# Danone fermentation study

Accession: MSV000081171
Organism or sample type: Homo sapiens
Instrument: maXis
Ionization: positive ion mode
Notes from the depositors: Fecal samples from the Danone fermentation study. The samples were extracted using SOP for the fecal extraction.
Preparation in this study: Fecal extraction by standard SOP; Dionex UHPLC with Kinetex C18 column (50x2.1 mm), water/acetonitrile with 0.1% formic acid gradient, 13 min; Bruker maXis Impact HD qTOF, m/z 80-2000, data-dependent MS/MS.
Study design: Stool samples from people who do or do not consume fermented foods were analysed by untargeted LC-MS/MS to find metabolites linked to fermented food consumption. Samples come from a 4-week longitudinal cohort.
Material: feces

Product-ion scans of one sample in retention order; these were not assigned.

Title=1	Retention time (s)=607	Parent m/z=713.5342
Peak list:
337.1103 | 10%
400.2733 | 11%
401.2331 | 100%
402.2379 | 35%
429.2597 | 9%
429.3032 | 11%
455.3100 | 10%
668.4569 | 10%
710.5780 | 12%
710.8107 | 34%
711.1412 | 12%
711.4838 | 14%
711.5557 | 24%
713.5323 | 79%

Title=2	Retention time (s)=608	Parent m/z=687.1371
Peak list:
117.0874 | 6%
389.2542 | 10%
403.2419 | 5%
563.3840 | 6%
643.4429 | 7%
667.4588 | 9%
667.7943 | 7%
684.4552 | 7%
684.5489 | 5%
684.7991 | 6%
685.1501 | 7%
685.4363 | 55%
685.5367 | 10%
687.1388 | 100%

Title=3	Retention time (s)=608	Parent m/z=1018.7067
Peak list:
87.0413 | 6%
99.0841 | 6%
186.1251 | 7%
203.1302 | 6%
989.6799 | 8%
990.1798 | 10%
1015.1902 | 6%
1015.2300 | 6%
1015.7076 | 10%
1016.0016 | 6%
1016.2507 | 8%
1016.7251 | 28%
1017.1829 | 6%
1018.7075 | 100%

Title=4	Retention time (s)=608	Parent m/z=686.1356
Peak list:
81.0302 | 13%
186.1240 | 14%
215.1473 | 11%
244.1642 | 12%
273.1789 | 12%
309.2852 | 12%
368.1562 | 12%
467.3027 | 12%
667.7914 | 32%
679.4412 | 13%
683.4574 | 16%
683.5220 | 18%
684.4713 | 26%
686.1287 | 100%

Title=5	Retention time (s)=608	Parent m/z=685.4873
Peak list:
117.0932 | 100%
175.1367 | 60%
186.1281 | 42%
206.1448 | 40%
215.1432 | 60%
273.1870 | 66%
305.8792 | 39%
363.9106 | 68%
447.2937 | 54%
563.3831 | 46%
661.4453 | 41%
667.4413 | 62%
667.7927 | 39%
683.5118 | 68%

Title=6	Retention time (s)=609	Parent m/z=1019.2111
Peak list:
87.0420 | 10%
99.0799 | 6%
157.1047 | 7%
226.9503 | 5%
989.6669 | 8%
994.6889 | 5%
1015.2114 | 11%
1015.6971 | 10%
1016.2174 | 19%
1016.7372 | 34%
1017.2400 | 14%
1017.6169 | 11%
1017.7026 | 56%
1019.2091 | 100%

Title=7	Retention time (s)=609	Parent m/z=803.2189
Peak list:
81.0328 | 15%
87.0446 | 33%
258.1602 | 9%
783.5401 | 9%
799.5308 | 12%
799.5817 | 17%
799.6475 | 17%
800.5474 | 40%
800.8840 | 35%
801.0463 | 8%
801.2218 | 34%
801.5441 | 26%
801.5917 | 25%
803.2227 | 100%

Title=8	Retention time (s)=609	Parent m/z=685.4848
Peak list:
99.0799 | 63%
115.0742 | 41%
117.0901 | 76%
186.1204 | 49%
229.1461 | 40%
233.1750 | 55%
244.1664 | 48%
267.1774 | 45%
273.1874 | 53%
505.3308 | 45%
563.3759 | 56%
679.4736 | 78%
682.5475 | 42%
683.5247 | 100%

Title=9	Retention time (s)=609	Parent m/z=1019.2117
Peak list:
81.0332 | 4%
117.0918 | 4%
157.1235 | 5%
447.3012 | 4%
621.4134 | 5%
853.6139 | 4%
1015.2021 | 9%
1015.7162 | 7%
1016.2250 | 17%
1016.7387 | 8%
1017.2375 | 13%
1017.5417 | 5%
1017.6942 | 58%
1019.2074 | 100%

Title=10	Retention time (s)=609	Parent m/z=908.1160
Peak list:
87.0445 | 11%
117.0952 | 8%
157.1229 | 14%
738.5728 | 9%
864.5685 | 9%
884.6234 | 12%
885.1328 | 13%
903.6500 | 15%
904.4900 | 8%
904.6307 | 14%
905.1467 | 12%
905.6421 | 34%
906.1494 | 26%
908.1152 | 100%

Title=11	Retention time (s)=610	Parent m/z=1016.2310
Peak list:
175.1345 | 26%
203.1262 | 31%
233.1774 | 21%
457.2881 | 19%
483.3476 | 18%
505.3351 | 17%
793.5361 | 17%
795.5650 | 24%
844.0933 | 17%
911.6363 | 21%
994.6767 | 23%
995.6768 | 20%
1013.7335 | 30%
1016.2158 | 100%

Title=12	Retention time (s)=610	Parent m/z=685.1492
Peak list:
81.0303 | 54%
87.0448 | 74%
117.0902 | 83%
186.1225 | 41%
215.1463 | 100%
233.1746 | 44%
306.2081 | 70%
447.2910 | 39%
505.3310 | 49%
679.4720 | 44%
681.5146 | 42%
682.5421 | 68%
683.5260 | 67%
685.1533 | 84%

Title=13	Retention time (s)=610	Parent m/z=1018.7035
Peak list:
87.0442 | 5%
175.1312 | 3%
302.2098 | 2%
417.2489 | 3%
503.3045 | 3%
737.5131 | 3%
911.6321 | 2%
995.1967 | 3%
1015.2053 | 8%
1015.7084 | 12%
1016.2295 | 17%
1016.7191 | 13%
1017.0639 | 2%
1018.7053 | 100%

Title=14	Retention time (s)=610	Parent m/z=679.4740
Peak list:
117.0916 | 9%
175.1334 | 6%
186.1259 | 7%
337.1061 | 41%
338.1080 | 10%
365.1348 | 100%
366.1379 | 21%
505.3439 | 7%
631.4097 | 8%
663.4473 | 7%
676.7834 | 13%
677.1266 | 20%
677.4089 | 39%
679.4649 | 6%

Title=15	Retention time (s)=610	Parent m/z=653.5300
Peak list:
157.1215 | 3%
297.2762 | 3%
337.0355 | 3%
337.1070 | 100%
338.1074 | 16%
339.1097 | 3%
343.2332 | 3%
371.2561 | 4%
586.5197 | 3%
650.4572 | 4%
651.4512 | 4%
651.5303 | 5%
651.6979 | 4%
653.5358 | 68%

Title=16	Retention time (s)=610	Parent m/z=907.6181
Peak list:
599.4273 | 6%
738.5759 | 10%
884.6149 | 6%
885.1285 | 6%
886.1143 | 9%
903.1019 | 6%
903.6209 | 22%
904.1642 | 7%
904.6245 | 10%
905.1331 | 21%
905.1745 | 18%
905.6390 | 21%
905.7206 | 8%
907.6161 | 100%

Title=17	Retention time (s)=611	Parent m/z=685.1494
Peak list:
81.0309 | 34%
87.0447 | 47%
101.0952 | 30%
117.0909 | 92%
175.1335 | 35%
233.1743 | 37%
306.2050 | 37%
403.2462 | 40%
447.2888 | 33%
679.4678 | 34%
681.5477 | 37%
682.5704 | 31%
683.5197 | 32%
685.1512 | 100%

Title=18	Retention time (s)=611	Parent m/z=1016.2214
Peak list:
87.0455 | 24%
117.0894 | 16%
233.1768 | 13%
621.4236 | 10%
677.4385 | 9%
737.4833 | 10%
795.5383 | 14%
990.1811 | 17%
994.6813 | 23%
995.1703 | 14%
995.2109 | 11%
1012.6907 | 25%
1013.7264 | 19%
1016.2214 | 100%

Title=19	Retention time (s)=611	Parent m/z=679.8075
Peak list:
87.0422 | 11%
99.0814 | 9%
115.0723 | 8%
186.1245 | 10%
247.8238 | 7%
302.2070 | 7%
337.1053 | 48%
365.1366 | 100%
366.1402 | 24%
389.2524 | 6%
677.1166 | 11%
677.4069 | 35%
677.4582 | 25%
677.7827 | 6%

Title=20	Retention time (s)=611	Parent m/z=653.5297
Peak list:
99.0836 | 2%
117.0891 | 3%
137.1098 | 3%
164.9255 | 2%
309.2778 | 3%
317.1738 | 4%
337.1034 | 100%
338.1029 | 18%
339.1140 | 7%
367.2400 | 3%
650.4838 | 2%
651.4235 | 3%
651.5117 | 4%
653.5337 | 37%

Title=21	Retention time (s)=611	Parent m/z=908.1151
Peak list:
87.0424 | 12%
99.0810 | 7%
738.5727 | 20%
739.5665 | 9%
817.5269 | 7%
884.6050 | 12%
904.6230 | 13%
904.9818 | 7%
905.1399 | 36%
905.5596 | 7%
905.6442 | 28%
905.7055 | 7%
906.1413 | 26%
908.1183 | 100%

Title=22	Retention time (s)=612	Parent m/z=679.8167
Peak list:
81.0304 | 7%
87.0432 | 6%
99.0801 | 5%
117.0904 | 23%
233.1784 | 6%
267.1803 | 9%
331.2314 | 5%
337.1054 | 47%
365.1354 | 100%
366.1421 | 25%
676.7844 | 17%
677.1244 | 11%
677.4058 | 45%
677.7954 | 7%

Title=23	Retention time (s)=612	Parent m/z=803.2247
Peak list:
81.0317 | 12%
325.2183 | 8%
487.3168 | 9%
715.1736 | 8%
783.8689 | 8%
799.5701 | 14%
800.5554 | 32%
800.6071 | 11%
800.6501 | 11%
800.9041 | 19%
801.2288 | 36%
801.5638 | 21%
801.6342 | 12%
803.2161 | 100%

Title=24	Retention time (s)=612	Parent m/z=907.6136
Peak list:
157.1208 | 9%
485.3180 | 5%
856.0804 | 5%
884.6234 | 5%
885.1087 | 9%
903.1324 | 5%
903.6412 | 7%
904.6230 | 13%
904.9911 | 4%
905.1400 | 26%
905.2656 | 4%
905.5760 | 5%
905.6417 | 24%
907.6211 | 100%

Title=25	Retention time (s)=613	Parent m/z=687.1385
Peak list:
87.0447 | 4%
117.0894 | 3%
215.1466 | 4%
267.1786 | 3%
325.2220 | 4%
389.2471 | 3%
447.2900 | 3%
679.4643 | 4%
684.4761 | 6%
684.8084 | 3%
685.1498 | 5%
685.4358 | 14%
685.4819 | 8%
687.1374 | 100%

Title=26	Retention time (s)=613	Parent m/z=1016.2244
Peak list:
81.0288 | 12%
87.0437 | 40%
117.0893 | 14%
175.1302 | 17%
621.4282 | 17%
737.5046 | 16%
795.5391 | 17%
853.5922 | 21%
910.6202 | 17%
995.1797 | 43%
995.6850 | 18%
1012.6777 | 14%
1013.7219 | 16%
1016.2279 | 100%

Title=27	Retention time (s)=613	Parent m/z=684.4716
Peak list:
87.0442 | 95%
117.0904 | 100%
175.1335 | 100%
186.1251 | 49%
200.1216 | 53%
233.1721 | 64%
244.1685 | 46%
267.1785 | 56%
403.2474 | 49%
554.3731 | 52%
563.3723 | 51%
621.4239 | 45%
679.4584 | 80%
684.4673 | 68%

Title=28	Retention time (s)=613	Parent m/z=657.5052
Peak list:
233.1813 | 6%
311.2957 | 7%
317.1718 | 83%
318.1811 | 20%
319.1867 | 7%
371.2514 | 6%
373.2308 | 5%
642.8446 | 5%
653.5277 | 9%
654.4258 | 7%
654.5414 | 27%
655.4282 | 5%
655.5370 | 13%
657.5041 | 100%

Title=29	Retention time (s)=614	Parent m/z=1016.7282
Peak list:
81.0305 | 12%
87.0431 | 50%
99.0800 | 11%
505.3365 | 11%
563.3754 | 15%
621.4153 | 15%
679.4690 | 12%
737.5035 | 15%
911.6511 | 11%
994.6771 | 21%
995.1786 | 31%
1012.7184 | 15%
1015.2080 | 97%
1016.7347 | 100%

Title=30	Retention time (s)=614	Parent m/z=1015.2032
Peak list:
81.0295 | 21%
87.0423 | 31%
99.0794 | 14%
115.0753 | 17%
117.0920 | 27%
203.1293 | 37%
313.1862 | 15%
505.3366 | 28%
621.4161 | 18%
853.5840 | 19%
994.6772 | 36%
995.1826 | 49%
995.6904 | 23%
1015.2018 | 100%

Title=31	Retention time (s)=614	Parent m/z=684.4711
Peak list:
87.0435 | 100%
117.0907 | 91%
175.1338 | 57%
186.1228 | 80%
215.1423 | 65%
233.1773 | 60%
267.1769 | 86%
325.2195 | 78%
403.2455 | 58%
447.2945 | 55%
563.3694 | 55%
679.4662 | 88%
680.4696 | 70%
684.4769 | 80%

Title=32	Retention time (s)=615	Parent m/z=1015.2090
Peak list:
87.0442 | 39%
99.0799 | 18%
117.0927 | 39%
291.2167 | 15%
447.2874 | 25%
621.4236 | 27%
679.4564 | 16%
737.4984 | 16%
795.5414 | 22%
969.6804 | 19%
995.1837 | 44%
995.6959 | 18%
1012.7214 | 28%
1015.2026 | 100%

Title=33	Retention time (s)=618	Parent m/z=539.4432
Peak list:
226.9508 | 3%
227.1419 | 19%
228.1157 | 3%
228.1459 | 3%
282.2809 | 14%
283.2821 | 4%
299.3111 | 8%
308.2971 | 3%
536.6097 | 7%
537.2530 | 8%
537.4512 | 3%
537.5462 | 4%
537.6284 | 4%
539.4438 | 100%

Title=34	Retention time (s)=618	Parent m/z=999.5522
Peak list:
337.1054 | 100%
338.0732 | 2%
338.1117 | 22%
685.4312 | 16%
686.4350 | 10%
687.4404 | 5%

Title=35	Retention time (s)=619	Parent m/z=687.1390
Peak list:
117.0907 | 3%
186.1245 | 3%
621.4233 | 2%
679.4672 | 3%
685.1543 | 4%
685.4357 | 100%
687.1381 | 79%

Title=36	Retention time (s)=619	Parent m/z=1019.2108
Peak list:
87.0445 | 3%
117.0899 | 2%
505.3470 | 2%
679.4649 | 3%
737.5093 | 2%
853.5801 | 2%
911.6245 | 2%
1015.2079 | 6%
1015.7073 | 7%
1016.2310 | 15%
1016.7321 | 13%
1017.2397 | 7%
1017.6812 | 21%
1019.2064 | 100%

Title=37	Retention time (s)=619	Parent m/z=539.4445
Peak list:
103.8623 | 6%
227.1429 | 10%
281.2993 | 13%
282.2785 | 41%
283.2839 | 14%
299.3067 | 8%
299.3297 | 6%
337.1008 | 8%
536.6151 | 15%
537.2572 | 7%
537.3334 | 7%
537.5377 | 22%
537.6107 | 6%
539.4443 | 100%

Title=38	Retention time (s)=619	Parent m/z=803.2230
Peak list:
117.0897 | 6%
157.1261 | 4%
233.1776 | 4%
389.2575 | 4%
438.2960 | 5%
505.3368 | 4%
582.8716 | 4%
795.8908 | 4%
799.2505 | 4%
800.5565 | 9%
800.8906 | 9%
801.2292 | 21%
801.5710 | 25%
803.2197 | 100%

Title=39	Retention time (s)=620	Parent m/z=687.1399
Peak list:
117.0924 | 3%
186.1251 | 3%
215.1461 | 2%
267.1786 | 3%
273.1880 | 2%
389.2522 | 2%
403.2451 | 2%
447.2936 | 3%
621.4164 | 2%
679.4672 | 3%
679.8093 | 2%
685.1517 | 5%
685.4362 | 89%
687.1395 | 100%

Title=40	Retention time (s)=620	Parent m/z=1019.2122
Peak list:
87.0430 | 3%
563.3792 | 2%
621.4150 | 2%
737.5055 | 2%
795.5455 | 4%
911.6209 | 2%
995.6877 | 2%
1015.7086 | 3%
1016.2269 | 12%
1016.7311 | 11%
1017.1755 | 2%
1017.2297 | 6%
1017.6854 | 19%
1019.2108 | 100%

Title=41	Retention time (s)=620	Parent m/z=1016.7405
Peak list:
87.0446 | 19%
447.2939 | 14%
505.3335 | 11%
621.4186 | 20%
622.4232 | 11%
679.4616 | 14%
737.5032 | 14%
738.5079 | 11%
795.5435 | 15%
796.5477 | 11%
853.5900 | 16%
969.6674 | 11%
1015.2117 | 34%
1016.7285 | 100%

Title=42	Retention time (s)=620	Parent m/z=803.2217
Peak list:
101.0711 | 4%
101.0967 | 4%
117.0892 | 6%
175.1299 | 5%
215.1588 | 4%
244.1694 | 4%
438.2847 | 4%
496.3301 | 4%
799.5970 | 5%
800.5559 | 11%
800.8950 | 6%
801.2405 | 8%
801.5659 | 15%
803.2231 | 100%

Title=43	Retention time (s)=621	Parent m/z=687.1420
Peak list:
101.0972 | 2%
157.1231 | 3%
247.8267 | 3%
267.1766 | 3%
325.2184 | 3%
403.2464 | 3%
438.2881 | 3%
447.2900 | 2%
563.3766 | 2%
621.4194 | 2%
679.4690 | 3%
685.1518 | 4%
685.4364 | 70%
687.1384 | 100%

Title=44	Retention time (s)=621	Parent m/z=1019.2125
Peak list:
87.0447 | 5%
621.4166 | 2%
679.4620 | 2%
737.5051 | 2%
795.5533 | 3%
853.5833 | 2%
911.6300 | 2%
1015.2128 | 3%
1015.6961 | 3%
1016.2296 | 8%
1016.7285 | 10%
1017.2393 | 6%
1017.6818 | 12%
1019.2094 | 100%

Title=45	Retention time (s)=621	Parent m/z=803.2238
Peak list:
81.0334 | 4%
87.0431 | 4%
157.1037 | 5%
305.8717 | 4%
409.2713 | 4%
447.3032 | 4%
496.3384 | 4%
795.5577 | 7%
799.5597 | 4%
800.5499 | 5%
800.8867 | 10%
801.2455 | 10%
801.5718 | 18%
803.2255 | 100%

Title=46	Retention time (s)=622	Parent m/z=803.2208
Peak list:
87.0441 | 4%
117.0900 | 4%
175.1319 | 4%
305.8716 | 4%
526.3523 | 4%
555.8786 | 4%
563.3704 | 4%
612.9227 | 4%
795.5502 | 8%
799.9155 | 4%
800.5521 | 5%
801.2365 | 13%
801.5729 | 22%
803.2221 | 100%

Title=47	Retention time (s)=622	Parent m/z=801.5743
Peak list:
117.0904 | 22%
157.1185 | 24%
206.1409 | 17%
496.3386 | 18%
554.3739 | 17%
563.3723 | 18%
621.4210 | 17%
641.4390 | 17%
795.5472 | 18%
796.5414 | 18%
797.5679 | 20%
798.5961 | 18%
799.6312 | 27%
801.5718 | 100%

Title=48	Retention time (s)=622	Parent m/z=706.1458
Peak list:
87.0454 | 17%
258.1507 | 12%
311.2976 | 11%
365.1389 | 81%
366.1392 | 41%
662.4445 | 12%
686.7911 | 33%
687.1354 | 30%
687.4795 | 52%
702.8259 | 14%
703.5500 | 13%
704.4813 | 18%
704.5641 | 12%
706.1485 | 100%

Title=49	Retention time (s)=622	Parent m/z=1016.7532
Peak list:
157.1230 | 39%
175.1328 | 76%
233.1781 | 67%
389.2520 | 38%
447.2930 | 60%
679.4492 | 34%
737.4993 | 100%
795.5406 | 46%
854.5799 | 38%
911.6265 | 49%
912.6155 | 47%
1013.7402 | 45%
1014.7606 | 37%
1015.2120 | 90%

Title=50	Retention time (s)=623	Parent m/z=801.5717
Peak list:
175.1333 | 20%
233.1770 | 19%
244.1719 | 19%
313.2003 | 18%
496.3336 | 39%
525.3467 | 17%
554.3679 | 23%
583.8920 | 17%
641.4321 | 17%
679.4586 | 17%
795.5484 | 27%
799.5988 | 30%
800.0306 | 21%
801.5704 | 100%

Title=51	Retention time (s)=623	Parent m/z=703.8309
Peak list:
81.0308 | 24%
87.0428 | 21%
99.0833 | 11%
175.1312 | 20%
267.1908 | 12%
341.1929 | 10%
365.1364 | 100%
366.1387 | 15%
371.2393 | 11%
698.9564 | 11%
700.4612 | 14%
701.3991 | 27%
701.4805 | 18%
701.5476 | 29%

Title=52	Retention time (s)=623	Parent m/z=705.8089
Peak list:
81.0306 | 9%
117.0912 | 8%
186.1257 | 6%
215.1488 | 6%
272.1787 | 6%
365.1348 | 94%
366.1399 | 21%
505.3325 | 7%
686.8074 | 23%
687.1353 | 10%
702.5145 | 7%
703.8157 | 15%
704.1456 | 15%
705.8085 | 100%

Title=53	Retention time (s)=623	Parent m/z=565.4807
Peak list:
158.9653 | 4%
207.0925 | 5%
226.9522 | 4%
281.2917 | 6%
282.2802 | 37%
310.3115 | 16%
327.3395 | 5%
399.1199 | 5%
516.3155 | 5%
562.2726 | 5%
562.3412 | 18%
562.5759 | 4%
563.3677 | 10%
565.4745 | 100%

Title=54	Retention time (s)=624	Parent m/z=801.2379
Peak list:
87.0435 | 37%
101.0972 | 35%
117.0934 | 44%
247.8283 | 22%
467.3094 | 23%
496.3273 | 23%
505.3448 | 41%
525.3461 | 33%
563.3840 | 31%
679.4557 | 32%
681.4565 | 22%
795.5469 | 49%
799.2383 | 21%
801.2418 | 100%

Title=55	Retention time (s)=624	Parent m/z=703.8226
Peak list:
81.0297 | 31%
99.0809 | 31%
215.1441 | 34%
267.1898 | 27%
325.2179 | 31%
365.1359 | 100%
366.1320 | 31%
459.9896 | 30%
686.8033 | 22%
699.9865 | 39%
700.4833 | 22%
701.1414 | 26%
701.4733 | 29%
703.8176 | 31%

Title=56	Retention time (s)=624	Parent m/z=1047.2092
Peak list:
87.0446 | 13%
283.1471 | 4%
331.2398 | 4%
337.1014 | 4%
406.3260 | 4%
582.3887 | 4%
1018.7391 | 4%
1019.1918 | 6%
1023.6942 | 5%
1024.2108 | 4%
1044.2357 | 15%
1044.7271 | 20%
1045.2319 | 12%
1047.2122 | 100%

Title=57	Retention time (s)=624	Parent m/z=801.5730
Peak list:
117.0912 | 32%
175.1352 | 21%
255.1566 | 15%
363.9170 | 17%
389.2498 | 18%
409.2641 | 25%
438.2835 | 21%
438.7890 | 17%
661.4561 | 19%
679.4559 | 25%
795.5344 | 19%
796.5636 | 20%
799.5914 | 43%
801.5667 | 100%

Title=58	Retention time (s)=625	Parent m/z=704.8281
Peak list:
87.0424 | 39%
175.1273 | 15%
186.1234 | 13%
200.1201 | 15%
215.1407 | 11%
255.1567 | 12%
287.1820 | 14%
365.1338 | 100%
366.1349 | 13%
505.3304 | 18%
525.3483 | 10%
701.4881 | 15%
702.4801 | 20%
702.5191 | 21%

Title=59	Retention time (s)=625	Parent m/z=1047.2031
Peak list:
87.0430 | 10%
175.1378 | 4%
440.9782 | 4%
960.1437 | 6%
1019.2249 | 11%
1020.1848 | 4%
1020.2259 | 4%
1024.2124 | 4%
1024.7097 | 7%
1044.2283 | 14%
1044.6447 | 4%
1044.7201 | 10%
1045.2268 | 22%
1047.2122 | 100%

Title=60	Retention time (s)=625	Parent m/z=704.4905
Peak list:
87.0440 | 47%
117.0920 | 18%
177.1092 | 19%
200.1221 | 18%
215.1474 | 23%
229.1423 | 22%
364.2592 | 20%
365.1339 | 100%
366.1317 | 17%
438.2871 | 22%
701.1246 | 21%
701.5297 | 28%
702.4841 | 17%
702.5751 | 17%

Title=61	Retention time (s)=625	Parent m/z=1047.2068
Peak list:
87.0435 | 8%
117.0931 | 7%
203.1283 | 10%
488.3511 | 3%
881.5615 | 4%
960.1336 | 4%
1018.6907 | 6%
1019.1932 | 5%
1023.7126 | 9%
1024.2010 | 6%
1044.2294 | 16%
1044.7325 | 11%
1045.2377 | 19%
1047.2100 | 100%

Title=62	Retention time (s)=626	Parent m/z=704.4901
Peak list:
81.0343 | 19%
87.0442 | 31%
99.0790 | 30%
101.0954 | 23%
157.1243 | 20%
200.1213 | 20%
233.1800 | 17%
247.8291 | 21%
305.8698 | 20%
365.1344 | 100%
366.1389 | 25%
448.2993 | 18%
467.3087 | 16%
704.4915 | 76%

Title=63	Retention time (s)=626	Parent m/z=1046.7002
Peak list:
81.0329 | 3%
87.0433 | 12%
100.0847 | 3%
157.1089 | 3%
591.3929 | 3%
854.5989 | 2%
1019.1964 | 3%
1023.6849 | 4%
1024.2202 | 5%
1024.7023 | 6%
1042.5789 | 3%
1044.2356 | 20%
1044.7397 | 19%
1046.7047 | 100%

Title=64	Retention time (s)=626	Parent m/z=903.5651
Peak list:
503.2429 | 30%
521.2570 | 11%
537.2570 | 12%
538.2597 | 24%
539.2487 | 16%
559.5190 | 32%
565.2374 | 17%
625.2741 | 24%
626.2744 | 12%
899.7067 | 11%
900.6368 | 10%
901.6025 | 49%
901.6938 | 100%
903.5619 | 42%

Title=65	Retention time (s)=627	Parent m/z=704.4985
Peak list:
81.0305 | 19%
87.0439 | 36%
117.0902 | 39%
200.1210 | 23%
244.1682 | 24%
267.1818 | 30%
273.1892 | 20%
305.8704 | 20%
365.1364 | 100%
366.1352 | 23%
447.2988 | 20%
686.8031 | 23%
701.5232 | 20%
704.4935 | 58%

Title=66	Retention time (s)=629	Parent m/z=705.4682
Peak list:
81.0313 | 6%
87.0433 | 22%
117.0922 | 9%
247.8304 | 6%
273.1892 | 7%
365.1358 | 30%
380.2498 | 6%
389.2509 | 6%
447.2927 | 7%
467.3102 | 8%
505.3368 | 7%
621.4212 | 14%
703.8151 | 16%
705.4686 | 100%

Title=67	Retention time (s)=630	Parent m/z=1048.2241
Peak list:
87.0436 | 8%
203.1270 | 3%
737.5020 | 3%
1023.7125 | 8%
1024.1836 | 6%
1025.2150 | 2%
1044.2267 | 11%
1044.7339 | 19%
1045.2397 | 15%
1045.7401 | 13%
1046.2509 | 9%
1046.5149 | 4%
1046.7029 | 98%
1048.2275 | 100%

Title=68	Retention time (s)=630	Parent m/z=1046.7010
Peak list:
87.0416 | 11%
157.1191 | 3%
175.1347 | 10%
203.1280 | 4%
389.2486 | 3%
563.3804 | 4%
573.3822 | 3%
795.5411 | 3%
1024.2015 | 8%
1024.7032 | 3%
1036.7388 | 3%
1044.2230 | 21%
1044.7227 | 21%
1046.7067 | 100%

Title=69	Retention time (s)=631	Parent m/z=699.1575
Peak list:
81.0313 | 51%
87.0440 | 100%
101.0955 | 51%
117.0888 | 63%
215.1431 | 55%
235.1639 | 50%
247.8289 | 48%
267.1767 | 58%
496.3340 | 47%
525.8524 | 44%
696.1348 | 71%
696.7997 | 43%
697.4792 | 46%
697.5593 | 63%

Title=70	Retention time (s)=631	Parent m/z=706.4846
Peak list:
81.0310 | 3%
87.0444 | 4%
117.0891 | 3%
186.1232 | 3%
244.1681 | 2%
305.8702 | 2%
365.1353 | 7%
447.2925 | 2%
563.3834 | 2%
703.8095 | 3%
704.1488 | 4%
704.4906 | 8%
704.8268 | 8%
706.4845 | 100%

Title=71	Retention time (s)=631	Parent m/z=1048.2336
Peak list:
87.0415 | 3%
117.0916 | 3%
737.5056 | 2%
853.5818 | 3%
911.6064 | 2%
1024.2050 | 5%
1044.2278 | 8%
1044.7329 | 9%
1045.2388 | 11%
1045.7506 | 15%
1046.2543 | 9%
1046.5896 | 2%
1046.7050 | 45%
1048.2274 | 100%

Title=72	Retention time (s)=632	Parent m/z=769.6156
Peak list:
101.0690 | 4%
102.0723 | 3%
283.2726 | 5%
336.2731 | 3%
425.2159 | 4%
457.2925 | 3%
487.3014 | 4%
706.6118 | 3%
745.1425 | 3%
749.5262 | 3%
766.5994 | 4%
767.5915 | 6%
767.8803 | 3%
769.6154 | 100%

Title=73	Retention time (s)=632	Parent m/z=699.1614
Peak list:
81.0280 | 74%
87.0441 | 83%
99.0784 | 60%
101.0944 | 57%
117.0898 | 100%
175.1313 | 48%
186.1235 | 51%
233.1772 | 46%
305.8705 | 61%
438.2900 | 72%
447.2965 | 50%
467.3139 | 49%
506.3401 | 53%
563.3809 | 46%

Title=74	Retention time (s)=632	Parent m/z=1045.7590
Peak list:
81.0316 | 15%
87.0430 | 22%
175.1314 | 14%
200.1250 | 12%
233.1754 | 22%
795.5433 | 16%
853.5855 | 22%
911.6280 | 11%
969.6708 | 11%
1024.2118 | 20%
1024.7150 | 13%
1043.7659 | 20%
1044.2253 | 53%
1045.7506 | 100%

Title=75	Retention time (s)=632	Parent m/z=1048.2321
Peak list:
87.0444 | 3%
99.0799 | 2%
175.1332 | 3%
795.5505 | 2%
1023.7064 | 2%
1024.2103 | 3%
1024.7080 | 2%
1044.2369 | 8%
1044.7238 | 10%
1045.2456 | 17%
1045.7520 | 16%
1046.2545 | 9%
1046.7041 | 50%
1048.2307 | 100%

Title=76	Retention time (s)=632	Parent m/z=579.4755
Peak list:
164.9202 | 3%
264.2703 | 4%
280.2745 | 4%
285.9354 | 5%
295.2051 | 30%
296.2064 | 4%
326.3210 | 4%
375.2143 | 4%
534.3146 | 5%
559.8665 | 7%
576.4125 | 7%
577.3860 | 4%
577.5157 | 4%
579.4742 | 100%

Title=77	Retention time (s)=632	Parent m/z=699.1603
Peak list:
81.0312 | 38%
87.0447 | 42%
117.0905 | 100%
157.1174 | 29%
175.1314 | 58%
267.1763 | 50%
380.2430 | 31%
409.2643 | 40%
447.2964 | 45%
467.3080 | 49%
563.3785 | 44%
583.3987 | 30%
621.4218 | 29%
697.5417 | 34%

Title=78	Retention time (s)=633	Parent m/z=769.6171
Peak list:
226.9512 | 3%
283.2630 | 9%
284.2679 | 3%
343.2255 | 3%
365.1406 | 6%
481.3279 | 2%
765.5439 | 3%
765.6284 | 3%
765.6978 | 4%
766.5924 | 2%
766.6620 | 3%
767.5192 | 5%
767.6104 | 6%
769.6210 | 100%

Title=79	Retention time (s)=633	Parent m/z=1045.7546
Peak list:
87.0433 | 59%
117.0894 | 27%
175.1351 | 24%
505.3279 | 19%
563.3758 | 23%
621.4244 | 20%
679.4760 | 21%
737.4884 | 29%
795.5496 | 24%
1023.7015 | 25%
1024.2054 | 24%
1043.2667 | 18%
1044.2209 | 36%
1045.7443 | 100%

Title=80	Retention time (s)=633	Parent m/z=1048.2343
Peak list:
87.0454 | 4%
99.0796 | 2%
117.0896 | 2%
563.3784 | 3%
853.5846 | 2%
1023.6982 | 2%
1024.1915 | 2%
1044.2308 | 3%
1044.7284 | 5%
1045.2471 | 12%
1045.7528 | 17%
1046.2562 | 10%
1046.7094 | 33%
1048.2313 | 100%

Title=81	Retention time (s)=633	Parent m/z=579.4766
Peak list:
87.0457 | 6%
164.9233 | 6%
167.0348 | 4%
200.1095 | 4%
203.1248 | 4%
295.2051 | 16%
296.2095 | 5%
369.2359 | 4%
541.2676 | 5%
559.3669 | 4%
576.3824 | 4%
576.4418 | 6%
577.4123 | 5%
579.4762 | 100%

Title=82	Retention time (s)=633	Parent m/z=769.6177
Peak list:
81.0316 | 3%
362.9984 | 2%
365.1291 | 2%
487.3040 | 2%
706.1472 | 4%
706.5791 | 3%
706.6267 | 3%
750.1590 | 3%
766.5326 | 2%
766.6708 | 3%
767.5241 | 3%
767.6030 | 5%
767.7234 | 2%
769.6178 | 100%

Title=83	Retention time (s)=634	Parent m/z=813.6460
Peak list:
87.0445 | 4%
115.0764 | 2%
145.0880 | 2%
175.1353 | 3%
262.2525 | 2%
283.2674 | 3%
284.2650 | 4%
749.6411 | 2%
809.6675 | 3%
810.5916 | 2%
811.5927 | 3%
811.6262 | 4%
812.0122 | 2%
813.6423 | 100%

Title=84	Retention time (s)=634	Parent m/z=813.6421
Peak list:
87.0428 | 3%
101.0731 | 3%
101.0931 | 2%
283.2579 | 3%
285.2679 | 2%
337.1122 | 2%
394.2487 | 3%
541.3923 | 2%
809.6684 | 3%
810.6684 | 3%
811.5957 | 10%
811.6976 | 3%
812.0560 | 8%
813.6441 | 100%

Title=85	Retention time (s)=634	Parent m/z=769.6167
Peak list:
226.9453 | 2%
233.1805 | 3%
283.2607 | 4%
284.2605 | 3%
466.3047 | 3%
478.8266 | 2%
487.3141 | 4%
706.4874 | 3%
765.6111 | 3%
766.5937 | 2%
766.6439 | 4%
767.6172 | 3%
768.0111 | 2%
769.6133 | 100%

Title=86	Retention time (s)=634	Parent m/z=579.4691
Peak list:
87.0480 | 74%
101.0461 | 33%
132.9885 | 34%
164.9206 | 56%
296.1965 | 34%
345.2411 | 62%
407.2800 | 34%
535.3624 | 40%
554.8552 | 51%
576.3519 | 38%
576.4125 | 69%
577.3483 | 62%
577.3835 | 100%
577.4399 | 53%

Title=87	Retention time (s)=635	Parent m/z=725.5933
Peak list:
258.1610 | 6%
664.4628 | 5%
685.4357 | 47%
686.4366 | 29%
687.4474 | 5%
706.1494 | 39%
706.4812 | 30%
706.8170 | 8%
707.1462 | 9%
722.5040 | 5%
723.4927 | 7%
723.6113 | 6%
723.8319 | 5%
725.5894 | 100%

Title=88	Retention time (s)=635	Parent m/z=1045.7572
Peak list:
186.1240 | 25%
447.2992 | 20%
505.3322 | 33%
563.3722 | 22%
621.4257 | 50%
679.4600 | 23%
737.5123 | 25%
795.5440 | 22%
796.5591 | 29%
853.5900 | 44%
911.6190 | 28%
1023.7063 | 20%
1044.2288 | 49%
1045.7549 | 100%

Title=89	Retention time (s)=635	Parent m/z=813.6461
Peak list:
200.1273 | 3%
283.2654 | 6%
284.2723 | 3%
345.2250 | 3%
481.0694 | 3%
559.5227 | 4%
668.4661 | 2%
739.5057 | 2%
810.5657 | 5%
810.7020 | 3%
811.0350 | 3%
811.5961 | 4%
812.0808 | 4%
813.6440 | 100%

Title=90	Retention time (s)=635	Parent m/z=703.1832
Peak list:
99.0799 | 90%
117.0925 | 96%
186.1252 | 58%
305.8707 | 77%
325.2206 | 71%
365.1371 | 60%
389.2537 | 77%
409.2656 | 67%
438.2892 | 100%
447.2934 | 81%
505.3320 | 81%
525.3489 | 88%
621.4205 | 71%
679.4564 | 84%

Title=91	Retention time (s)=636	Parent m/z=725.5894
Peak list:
81.0299 | 6%
87.0447 | 7%
685.4397 | 54%
686.4435 | 34%
687.4401 | 7%
706.1555 | 27%
706.4896 | 26%
706.8311 | 8%
721.6396 | 5%
723.5226 | 7%
723.5638 | 7%
723.6044 | 5%
723.8357 | 6%
725.5900 | 100%
